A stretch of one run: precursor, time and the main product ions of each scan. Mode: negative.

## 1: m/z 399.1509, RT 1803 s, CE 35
Peak m/z;intensity
219.0571;0.160
237.1854;0.069
249.0132;0.072
353.2238;1.000

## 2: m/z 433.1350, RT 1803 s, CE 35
Peak m/z;intensity
138.9155;0.103
161.0314;0.217
301.0658;1.000

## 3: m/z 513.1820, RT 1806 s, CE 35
Peak m/z;intensity
189.0797;0.246
231.1571;0.045
261.0803;0.073
291.1399;0.265
341.1877;0.054
351.0886;1.000
467.3175;0.043

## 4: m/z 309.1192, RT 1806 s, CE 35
Peak m/z;intensity
101.0464;0.096
112.9487;0.076
118.9255;0.060
129.0531;0.045
147.0340;1.000
189.1435;0.050
263.0829;0.046
291.1634;0.050

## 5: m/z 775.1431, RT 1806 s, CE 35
Peak m/z;intensity
410.9972;0.052
523.1682;0.055
541.1997;0.065
579.1182;0.078
610.4246;0.069
611.1995;0.164
627.1938;0.065
645.1955;0.374
653.1142;0.047
665.0165;0.080
679.3270;0.083
691.2361;0.101
697.2551;0.107
705.1826;0.059
709.1205;0.099
722.0175;0.047
723.1410;0.477
739.2763;0.079
740.4312;0.119
741.2804;0.679
756.3398;0.266
757.2354;1.000

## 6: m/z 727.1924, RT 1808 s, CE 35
Peak m/z;intensity
320.9939;0.052
387.1069;0.062
623.2219;0.123
667.1752;0.050
709.0643;1.000

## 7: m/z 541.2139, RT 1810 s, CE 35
Peak m/z;intensity
341.1171;0.064
343.4076;0.050
353.4114;0.065
361.1693;0.164
379.1668;0.522
387.2832;0.061
411.3715;0.045
423.2457;0.052
483.3098;0.044
495.2833;1.000
514.5052;0.040
523.1429;0.517

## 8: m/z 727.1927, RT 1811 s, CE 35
Peak m/z;intensity
321.0823;0.054
386.9955;0.063
623.1927;0.131
709.1889;1.000

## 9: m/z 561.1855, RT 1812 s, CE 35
Peak m/z;intensity
367.1951;0.111
463.2556;0.040
507.1176;0.069
525.2233;0.176
543.1823;1.000

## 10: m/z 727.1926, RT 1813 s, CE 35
Peak m/z;intensity
303.1221;0.060
321.1188;0.046
387.0531;0.084
405.0968;0.071
623.1998;0.120
709.1339;1.000

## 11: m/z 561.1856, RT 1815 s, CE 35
Peak m/z;intensity
367.2292;0.107
463.2441;0.041
507.2162;0.063
525.3345;0.146
543.2364;1.000

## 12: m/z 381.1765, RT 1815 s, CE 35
Peak m/z;intensity
233.1178;0.052
240.9687;0.073
248.9795;0.061
335.2156;1.000
363.1549;0.303

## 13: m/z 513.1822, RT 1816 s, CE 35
Peak m/z;intensity
189.1019;0.179
190.1054;0.094
261.1437;0.044
262.1889;0.050
291.1335;0.175
292.1600;0.253
342.1528;0.047
351.1595;0.515
352.2216;1.000

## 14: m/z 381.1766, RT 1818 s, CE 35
Peak m/z;intensity
240.9733;0.042
249.0334;0.120
335.1471;1.000
363.2589;0.243

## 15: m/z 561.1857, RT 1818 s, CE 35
Peak m/z;intensity
367.2396;0.111
463.1317;0.049
507.1993;0.064
525.1813;0.156
543.1702;1.000

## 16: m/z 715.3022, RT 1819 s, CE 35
Peak m/z;intensity
285.0560;0.150
309.3147;0.149
341.2278;0.139
351.2015;0.373
379.4051;0.162
384.9908;0.152
487.3979;0.205
523.1736;0.182
527.2804;0.356
534.6299;0.220
551.0049;0.260
553.4139;0.417
578.4758;0.546
589.4750;0.248
593.3663;1.000
624.9077;0.158
671.0049;0.520
671.8368;0.209
679.3221;0.139
683.7027;0.156
695.4926;0.204
697.2962;0.923

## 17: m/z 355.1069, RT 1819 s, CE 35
Peak m/z;intensity
161.0017;0.094
175.1396;0.063
193.0583;0.072
233.0822;0.267
249.0598;0.266
267.0444;1.000
337.2274;0.194

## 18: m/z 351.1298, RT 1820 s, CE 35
Peak m/z;intensity
127.0364;0.083
171.0991;0.146
189.1433;1.000
231.1234;0.148
261.1425;0.332
291.1704;1.000
321.2238;0.044
333.1378;0.040

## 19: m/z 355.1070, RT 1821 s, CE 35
Peak m/z;intensity
161.0814;0.097
175.0247;0.065
193.1153;0.079
233.0080;0.242
249.0993;0.295
267.1047;1.000
309.1777;0.041
337.1274;0.190

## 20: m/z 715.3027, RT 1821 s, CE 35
Peak m/z;intensity
233.2323;0.085
309.2234;0.109
355.2557;0.092
409.1849;0.089
411.2167;0.111
473.1865;0.442
523.1331;0.075
534.6899;0.208
535.3203;0.180
561.1185;0.092
573.3332;0.140
580.8173;0.120
593.2161;1.000
595.2645;0.231
598.8207;0.073
599.5370;0.115
634.7715;0.108
669.1856;0.192
671.1794;0.518
685.2911;0.111
696.4330;0.076
697.1584;0.207

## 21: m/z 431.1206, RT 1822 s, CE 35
Peak m/z;intensity
136.9233;1.000
179.0494;0.097
293.1245;0.066
299.0282;0.229
311.1411;0.060

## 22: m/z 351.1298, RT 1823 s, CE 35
Peak m/z;intensity
127.0760;0.046
170.9444;0.106
189.1083;1.000
231.1199;0.138
261.1086;0.305
291.1570;0.757
333.1830;0.050

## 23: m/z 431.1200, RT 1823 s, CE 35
Peak m/z;intensity
136.9421;1.000
179.0686;0.088
293.0760;0.111
299.0956;0.224
311.1413;0.059
385.1283;0.094

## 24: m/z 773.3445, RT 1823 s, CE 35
Peak m/z;intensity
309.2178;0.972
311.2479;0.198
341.0562;0.407
345.6829;0.175
373.4205;0.093
409.0886;0.264
431.1217;1.000
474.3549;0.141
475.5291;0.119
513.2675;0.192
559.8578;0.156
583.2639;0.105
585.0430;0.151
599.0781;0.122
651.0585;0.099
685.1359;0.123
687.1367;0.101
721.5627;0.197
729.1518;0.484
740.0965;0.161
755.0120;0.420
764.3412;0.412

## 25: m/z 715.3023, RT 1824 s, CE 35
Peak m/z;intensity
350.1784;0.113
355.1219;0.128
391.1607;0.070
409.1345;0.112
454.9091;0.141
473.1345;0.307
487.3384;0.089
503.2780;0.365
522.7944;0.064
575.2814;0.110
577.4407;0.081
593.1052;1.000
627.2579;0.132
647.2717;0.085
652.9785;0.112
655.5481;0.280
665.4446;0.094
669.2281;0.076
671.2125;0.086
679.3325;0.111
681.1450;0.065
697.1376;0.284

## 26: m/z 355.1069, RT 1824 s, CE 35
Peak m/z;intensity
112.9782;0.046
160.9443;0.138
175.0673;0.068
193.1597;0.065
233.2022;0.265
249.1024;0.290
267.1646;1.000
337.1002;0.254

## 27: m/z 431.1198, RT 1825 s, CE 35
Peak m/z;intensity
137.0229;1.000
179.0552;0.104
191.0394;0.053
293.2247;0.101
299.0659;0.207
311.1514;0.051
385.1233;0.115

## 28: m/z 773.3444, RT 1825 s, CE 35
Peak m/z;intensity
309.1581;0.810
341.1328;0.482
408.2185;0.104
409.0897;0.200
417.2615;0.075
427.4324;0.090
431.2422;1.000
491.2772;0.071
577.9551;0.098
593.0873;0.115
619.3502;0.117
625.3132;0.069
643.2914;0.073
651.2324;0.086
675.5526;0.099
687.5688;0.115
721.1817;0.101
728.9017;0.612
739.1113;0.127
740.1065;0.170
755.1552;0.147
756.3967;0.126

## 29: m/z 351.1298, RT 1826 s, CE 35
Peak m/z;intensity
143.0276;0.045
189.1227;0.984
231.2391;0.040
260.9908;0.296
291.1573;1.000
315.0483;0.082
321.2403;0.089
333.0587;0.060

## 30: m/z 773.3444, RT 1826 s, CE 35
Peak m/z;intensity
387.0178;0.103
408.2575;0.116
431.0777;0.237
432.0868;0.220
568.3716;0.105
580.7628;0.142
594.1580;0.158
610.3253;0.257
644.0604;0.444
645.0030;0.169
670.4260;0.115
695.9459;0.180
709.2849;0.139
722.0276;0.613
723.2921;0.211
730.5436;0.147
737.8302;0.261
739.9684;0.645
741.0002;0.401
751.8275;0.248
756.0047;1.000
757.2163;0.441

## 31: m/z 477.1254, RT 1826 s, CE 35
Peak m/z;intensity
161.0255;0.157
195.1096;0.130
211.1555;0.120
227.1113;0.385
234.0317;0.097
267.1424;0.155
285.2786;0.517
308.8415;0.160
311.2454;0.118
312.9204;0.158
315.2186;0.243
324.9462;0.158
329.3676;0.155
387.1416;0.259
397.1886;0.377
405.0963;0.118
431.0881;1.000
433.2707;0.474
441.4264;0.139
447.0837;0.110
457.5101;0.205
459.2037;0.490

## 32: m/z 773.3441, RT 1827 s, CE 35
Peak m/z;intensity
309.1897;0.427
341.0825;0.564
352.8135;0.057
393.0585;0.046
408.3738;0.067
409.2520;0.128
427.0656;0.061
431.2349;1.000
437.9630;0.062
513.2668;0.061
551.1678;0.051
561.2739;0.051
570.9991;0.060
644.1423;0.053
692.1607;0.052
713.3653;0.084
726.9764;0.052
729.1535;0.206
740.0950;0.047
749.8918;0.045
754.7070;0.068
755.3555;0.129

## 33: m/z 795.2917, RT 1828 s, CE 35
Peak m/z;intensity
431.2686;1.000
657.2917;0.044
751.2672;0.057
765.3470;0.080

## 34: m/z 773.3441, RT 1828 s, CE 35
Peak m/z;intensity
374.4080;0.080
380.3190;0.073
432.1465;0.217
433.2914;0.073
534.2676;0.070
578.3147;0.184
610.0859;0.345
644.0640;0.367
645.0464;0.080
660.3809;0.083
664.1431;0.209
665.4635;0.087
679.2074;0.071
690.1102;0.194
697.1235;0.151
722.3151;0.162
738.1093;0.086
740.0858;0.812
741.3635;0.210
745.7896;0.112
756.3049;1.000
757.2169;0.322

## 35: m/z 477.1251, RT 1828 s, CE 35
Peak m/z;intensity
178.9483;0.274
233.0457;0.155
239.1784;0.149
267.2664;0.210
274.9334;1.000
285.0671;0.192
315.1527;0.181
327.2267;0.314
331.1972;0.181
335.0974;0.923
345.2777;0.410
369.2292;0.287
371.3078;0.369
385.3725;0.225
387.2598;0.447
389.3120;0.476
406.4537;0.540
418.3087;0.166
431.3178;0.300
441.0873;0.266
445.2673;0.416
459.2133;0.840

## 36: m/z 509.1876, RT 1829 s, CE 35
Peak m/z;intensity
257.1668;0.075
305.3757;0.043
311.0593;1.000
347.1212;0.164
367.1239;0.067
400.1374;0.045
419.1542;0.176
449.0369;0.085
455.1243;0.136
463.2051;0.544
465.0452;0.113
473.0025;0.077
491.2867;0.262

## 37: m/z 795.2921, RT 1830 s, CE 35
Peak m/z;intensity
431.2588;1.000

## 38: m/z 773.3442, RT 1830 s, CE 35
Peak m/z;intensity
342.3038;0.302
352.0563;0.109
394.3832;0.109
409.2477;0.119
410.1152;0.236
425.1577;0.209
431.0788;0.141
432.2415;0.385
463.8534;0.116
594.2839;0.170
611.3605;0.156
633.3917;0.136
643.9299;0.582
644.9201;0.293
708.0248;0.166
722.3334;0.435
730.1408;0.146
738.2437;0.154
740.2211;0.757
741.4019;0.398
756.2180;1.000
757.1962;0.269

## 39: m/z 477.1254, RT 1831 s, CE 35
Peak m/z;intensity
177.0973;0.268
211.1961;0.488
257.1510;0.453
274.9920;0.774
285.1241;0.565
293.1597;1.000
309.1677;0.644
315.1519;0.438
327.0610;0.377
333.0036;0.501
335.1097;0.468
345.3949;0.393
361.3239;0.354
379.3797;0.332
387.2422;0.305
397.1442;0.300
405.4090;0.989
417.2079;0.554
431.2443;0.954
433.1823;0.642
441.3521;0.693
459.1277;0.790

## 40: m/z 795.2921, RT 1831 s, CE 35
Peak m/z;intensity
385.1298;0.414
394.1807;0.277
432.0882;0.947
433.3035;0.309
450.3647;0.400
476.1166;0.299
486.1741;1.000
487.3127;0.674
536.9048;0.286
549.5551;0.253
594.2039;0.399
616.4974;0.769
742.2031;0.161
750.1862;0.192
752.1856;0.588
765.7062;0.161
777.5894;0.186
778.2688;0.888

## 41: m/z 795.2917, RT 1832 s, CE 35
Peak m/z;intensity
431.2252;1.000
485.0530;0.060
544.0652;0.041

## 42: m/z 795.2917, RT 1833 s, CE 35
Peak m/z;intensity
315.3106;0.230
362.7625;0.315
400.0695;0.193
431.0717;0.588
432.2181;1.000
448.1859;0.686
486.2231;0.464
518.4743;0.287
572.2296;0.213
590.2516;0.194
616.3864;0.359
634.3771;0.194
666.4623;0.663
686.2476;0.815
720.1128;0.249
752.0081;0.451
763.2154;0.285
764.5583;0.212
765.6648;0.519
766.3280;0.336
786.7901;0.590

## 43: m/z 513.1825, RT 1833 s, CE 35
Peak m/z;intensity
189.0884;0.231
261.0404;0.062
291.1874;0.297
351.1120;1.000
467.2256;0.049

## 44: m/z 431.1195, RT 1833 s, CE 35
Peak m/z;intensity
136.9942;1.000
137.9839;0.272
178.9975;0.066
299.0723;0.195
300.1612;0.091
311.1511;0.052

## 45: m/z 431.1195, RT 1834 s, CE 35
Peak m/z;intensity
136.9865;1.000
138.0340;0.186
178.9457;0.103
191.0675;0.049
293.0597;0.067
299.0811;0.210
300.1369;0.072

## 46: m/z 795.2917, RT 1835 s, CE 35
Peak m/z;intensity
316.1290;0.157
431.2603;0.185
439.1165;0.372
447.9587;0.479
472.2568;0.796
485.2650;0.152
486.4363;0.220
487.4218;0.130
501.5767;0.116
576.2405;0.171
588.9485;0.116
655.1234;0.863
720.2781;0.226
760.6154;0.130
762.0451;0.259
766.3977;0.653
778.4760;0.726
779.5682;1.000

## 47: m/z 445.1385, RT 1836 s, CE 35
Peak m/z;intensity
381.1753;0.060
399.2492;1.000
401.1988;0.055

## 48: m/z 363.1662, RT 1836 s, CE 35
Peak m/z;intensity
112.9693;0.190
118.9539;0.163
130.9557;0.107
140.9514;0.066
143.0150;0.472
160.9832;0.760
179.0255;1.000
201.0358;0.259
221.1470;0.094

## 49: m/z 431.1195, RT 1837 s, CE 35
Peak m/z;intensity
136.9907;1.000
138.0642;0.053
178.9789;0.104
293.1590;0.064
299.0803;0.234

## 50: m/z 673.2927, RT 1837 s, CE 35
Peak m/z;intensity
219.1543;0.041
309.2189;1.000
321.1135;0.047
431.1074;0.071
453.2180;0.192
465.3720;0.123
627.0803;0.043
629.3842;0.073
655.1895;0.122

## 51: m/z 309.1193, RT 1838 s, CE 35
Peak m/z;intensity
88.9492;0.151
95.0477;0.046
100.9993;0.709
113.0148;0.865
118.9566;1.000
125.0213;0.133
128.9683;0.094
130.9004;0.263
142.9850;0.609
146.9058;0.428
148.9085;0.169
160.9346;0.265
178.8091;0.303
181.2077;0.182
257.0027;0.066
263.2017;0.071
265.1989;0.043
275.1172;0.151
291.1121;0.137

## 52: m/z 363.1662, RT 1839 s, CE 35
Peak m/z;intensity
113.0046;0.177
123.0338;0.044
143.1113;0.263
146.9810;0.044
160.9384;0.442
178.9866;1.000
201.0367;0.335
221.1811;0.064
251.1693;0.042
319.1801;0.082

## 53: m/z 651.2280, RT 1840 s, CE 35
Peak m/z;intensity
219.1876;0.155
431.1956;1.000

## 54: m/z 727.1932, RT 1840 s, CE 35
Peak m/z;intensity
321.1358;0.043
387.0491;0.058
405.0325;0.045
623.2474;0.138
709.1673;1.000

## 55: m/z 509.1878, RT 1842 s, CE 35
Peak m/z;intensity
220.8976;0.073
257.1508;0.047
275.2549;0.060
292.9910;0.060
311.0795;1.000
347.2305;0.090
377.3584;0.045
419.2272;0.089
447.3581;0.098
449.3286;0.045
461.6765;0.046
462.9943;0.253
465.2377;0.050
491.2748;0.116

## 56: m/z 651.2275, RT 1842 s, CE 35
Peak m/z;intensity
219.1816;0.158
431.1530;1.000

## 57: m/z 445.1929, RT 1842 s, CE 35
Peak m/z;intensity
399.2706;1.000
401.1158;0.060

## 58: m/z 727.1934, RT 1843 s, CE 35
Peak m/z;intensity
303.0918;0.049
321.0928;0.062
387.0976;0.055
405.1871;0.052
623.1678;0.128
709.1251;1.000

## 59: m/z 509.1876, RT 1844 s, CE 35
Peak m/z;intensity
149.1736;0.041
191.0659;0.068
221.2116;0.043
293.2421;0.126
311.0588;1.000
462.2576;0.043
463.0975;0.130
491.0217;0.041

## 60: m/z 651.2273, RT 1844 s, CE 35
Peak m/z;intensity
219.0860;0.153
431.1083;1.000

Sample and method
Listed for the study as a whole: Petroselinum crispum, blank sample
Acquired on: LTQ-FT (Thermo Fisher Scientific)
This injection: tissue: shoot; treatment: greenhouse grown, 15N labeled; cultivar: Paramount; organism: Petroselinum crispum
Title: LC-MS analysis of parsley
